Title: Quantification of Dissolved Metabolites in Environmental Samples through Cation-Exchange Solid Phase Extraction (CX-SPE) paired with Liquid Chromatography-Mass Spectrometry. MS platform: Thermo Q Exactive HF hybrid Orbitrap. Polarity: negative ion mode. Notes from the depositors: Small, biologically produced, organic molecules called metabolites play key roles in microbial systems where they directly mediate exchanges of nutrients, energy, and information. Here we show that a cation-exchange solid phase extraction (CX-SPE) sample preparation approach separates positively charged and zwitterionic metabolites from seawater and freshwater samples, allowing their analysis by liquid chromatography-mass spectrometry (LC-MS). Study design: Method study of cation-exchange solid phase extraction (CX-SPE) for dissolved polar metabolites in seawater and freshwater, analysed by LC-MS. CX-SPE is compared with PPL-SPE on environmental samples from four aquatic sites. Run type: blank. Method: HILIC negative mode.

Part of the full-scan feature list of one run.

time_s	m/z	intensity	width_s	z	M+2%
11	167.053	1.2e5	9	-	-
11	204.089	1.2e5	13	-	-
11	196.064	1.2e5	11	-	-
11	148.062	1.2e5	8	-	-
11	142.040	1.0e5	13	-	-
11	117.045	9.7e4	8	-	-
11	228.089	9.4e4	13	-	-
11	187.073	9.3e4	12	-	-
11	155.036	8.7e4	6	-	-
11	237.090	8.7e4	16	-	-
11	169.052	8.6e4	12	-	-
11	243.100	8.6e4	10	-	-
11	147.031	8.0e4	13	-	-
11	172.051	7.9e4	14	-	-
11	178.062	7.7e4	10	-	-
11	191.057	7.7e4	9	-	-
11	230.105	7.6e4	13	-	-
11	199.062	6.8e4	20	-	-
11	176.046	6.6e4	6	-	-
11	215.094	6.2e4	12	-	-
11	264.101	5.2e4	8	-	-
11	181.052	5.1e4	10	-	-
11	158.035	5.0e4	13	-	-
11	61.010	4.8e4	20	-	-
11	382.208	4.3e4	11	-	-
11	126.066	4.3e4	13	-	-
12	61.996	3.3e5	9	-	-
12	61.017	2.2e5	8	-	-
12	102.055	7.0e4	79	-	-
12	123.019	5.8e4	26	-	-
12	135.019	4.7e4	13	-	-
13	67.029	2.4e5	9	-	-
13	98.024	2.4e5	156	-	-
13	99.019	2.2e5	26	-	-
13	165.078	1.3e5	15	-	-
13	92.032	7.5e4	20	-	-
13	94.004	7.0e4	12	-	-
13	76.003	6.7e4	12	-	-
13	122.024	5.2e4	26	-	-
13	180.078	5.1e4	15	-	-
13	66.017	4.6e4	24	-	-
14	134.072	2.2e5	16	-	-
14	104.024	1.8e5	8	-	-
14	79.029	1.3e5	9	-	-
14	109.051	1.3e5	8	-	-
14	140.046	1.2e5	10	-	-
14	146.035	1.1e5	13	-	-
14	158.047	1.0e5	21	-	-
14	110.043	9.5e4	16	-	-
14	122.071	8.2e4	8	-	-
14	179.057	7.8e4	14	-	-
14	139.051	6.2e4	15	-	-
14	231.100	5.9e4	6	-	-
14	227.749	5.8e4	5	-	-
14	179.093	5.0e4	50	-	-
14	154.062	4.9e4	13	-	-
15	114.019	1.3e5	29	-	-
15	108.039	7.9e4	19	-	-
15	121.059	6.6e4	15	-	-
15	172.071	4.5e4	13	-	-
15	232.084	4.1e4	16	-	-
15	170.082	5.3e4	77	-	-
15	116.959	5.1e4	14	-	-
16	224.013	1.1e5	86	-	-
16	115.029	9.0e4	12	-	-
16	200.058	5.7e4	12	-	-
17	133.040	1.6e5	16	-	-
17	210.079	1.5e5	13	-	-
17	184.062	1.5e5	21	-	-
17	156.056	1.3e5	6	-	-
17	174.067	1.3e5	4	-	-
17	188.094	9.9e4	13	-	-
17	227.105	9.7e4	7	-	-
17	133.059	9.0e4	12	-	-
17	134.059	8.6e4	16	-	-
17	239.105	7.8e4	21	-	-
17	147.056	5.9e4	20	-	-
17	255.101	5.7e4	20	-	-
17	242.105	5.4e4	20	-	-
17	257.116	5.4e4	11	-	-
17	312.173	4.5e4	12	-	-
17	226.074	4.5e4	15	-	-
17	240.101	4.5e4	13	-	-
17	187.081	4.5e4	12	-	-
17	148.070	4.4e4	17	-	-
18	161.083	1.8e5	22	-	-
18	213.090	1.4e5	10	-	-
18	191.094	1.2e5	16	-	-
18	167.053	1.2e5	4	-	-
18	151.062	1.0e5	13	-	-
18	164.082	9.7e4	16	-	-
18	150.030	7.7e4	12	-	-
18	117.091	5.2e4	43	-	-
18	162.030	4.6e4	15	-	-
19	61.027	6.7e4	19	-	-
19	129.030	4.5e4	17	-	-
19	207.050	4.4e4	27	-	-
20	96.976	3.0e5	14	-	-
20	250.145	6.0e4	55	-	-
20	145.983	5.5e4	15	-	-
20	227.739	4.4e4	9	-	-
23	72.008	2.1e5	61	-	-
23	167.053	1.4e5	15	-	-
23	128.034	1.1e5	51	-	-
23	125.899	5.0e4	37	-	-
24	158.008	2.5e5	100	-	-
24	162.960	8.2e4	76	-	-
24	131.044	4.2e4	23	-	-
26	122.035	2.5e5	5	-	-
26	241.072	4.5e4	11	-	-
27	136.991	6.5e4	30	-	-
27	260.130	6.2e4	68	-	-
28	122.967	1.9e5	40	-	-
28	143.034	1.0e5	57	-	-
28	61.027	5.3e4	11	-	-
28	113.060	5.1e4	53	-	-
28	269.104	4.9e4	32	-	-
29	166.957	7.7e4	65	-	-
29	339.905	6.7e4	32	-	-
29	127.076	5.3e4	38	-	-
30	100.039	2.4e5	88	-	-
30	169.834	4.1e4	18	-	-
31	122.035	2.6e5	4	-	-
31	228.932	4.5e4	40	-	-
32	61.007	4.1e4	21	-	-
33	188.939	9.8e4	75	-	-
34	96.976	3.4e5	21	-	-
36	229.063	9.1e4	66	-	-
36	143.071	6.8e4	82	-	-
36	312.173	4.5e4	49	-	-
37	210.060	2.7e5	19	-	-
37	122.035	2.1e5	5	-	-
37	212.131	9.5e4	6	-	-
37	283.639	8.2e4	34	-	-
37	283.629	6.1e4	44	-	-
37	420.171	5.9e4	76	-	-
37	148.113	5.7e4	16	-	-
37	91.039	4.7e4	42	-	-
38	227.717	4.8e4	7	-	-
39	172.062	3.1e5	13	-	-
39	173.083	2.9e5	10	-	-
39	135.067	2.8e5	13	-	-
39	119.061	1.7e5	11	-	-
39	183.067	1.6e5	10	-	-
39	190.073	1.6e5	14	-	-
39	160.051	1.6e5	12	-	-
39	210.078	1.5e5	22	-	-
39	174.078	1.5e5	14	-	-
39	156.056	1.2e5	12	-	-
39	201.078	1.2e5	20	-	-
39	188.094	1.1e5	11	-	-
39	119.024	1.1e5	14	-	-
39	196.064	1.1e5	26	-	-
39	191.094	1.1e5	16	-	-
39	199.074	1.1e5	18	-	-
39	203.094	1.1e5	16	-	-
39	243.100	9.3e4	10	-	-
39	61.998	8.1e4	18	-	-
39	117.045	7.1e4	22	-	-
39	172.070	6.6e4	9	-	-
39	251.106	5.2e4	18	-	-
39	419.187	4.3e4	36	-	-
40	90.009	3.2e5	13	-	-
40	123.067	2.8e5	7	-	-
40	96.056	2.6e5	21	-	-
40	162.078	2.5e5	10	-	-
40	161.083	1.8e5	12	-	-
40	61.002	1.6e5	6	-	-
40	200.094	1.6e5	14	-	-
40	174.067	1.1e5	15	-	-
40	95.975	1.1e5	121	-	-
40	151.062	1.0e5	10	-	-
40	227.105	8.4e4	12	-	-
40	237.090	7.9e4	31	-	-
40	122.071	7.8e4	12	-	-
40	205.073	7.6e4	9	-	-
40	147.031	7.5e4	18	-	-
40	176.094	6.6e4	14	-	-
40	182.047	6.3e4	8	-	-
40	255.100	5.9e4	25	-	-
40	197.083	5.5e4	21	-	-
40	252.101	5.5e4	33	-	-
40	178.062	5.3e4	18	-	-
40	242.105	5.0e4	32	-	-
40	135.039	4.4e4	12	-	-
40	175.098	4.3e4	22	-	-
41	212.876	7.0e4	23	-	-
41	147.056	6.4e4	22	-	-
41	164.057	4.2e4	9	-	-
42	66.009	3.7e5	6	-	-
42	175.062	3.3e5	13	-	-
42	144.056	3.3e5	13	-	-
42	108.056	3.2e5	12	-	-
42	177.078	3.2e5	12	-	-
42	162.067	3.1e5	14	-	-
42	198.078	2.7e5	13	-	-
42	189.078	2.6e5	13	-	-
42	116.024	2.3e5	16	-	-
42	134.072	2.2e5	6	-	-
42	160.062	2.0e5	10	-	-
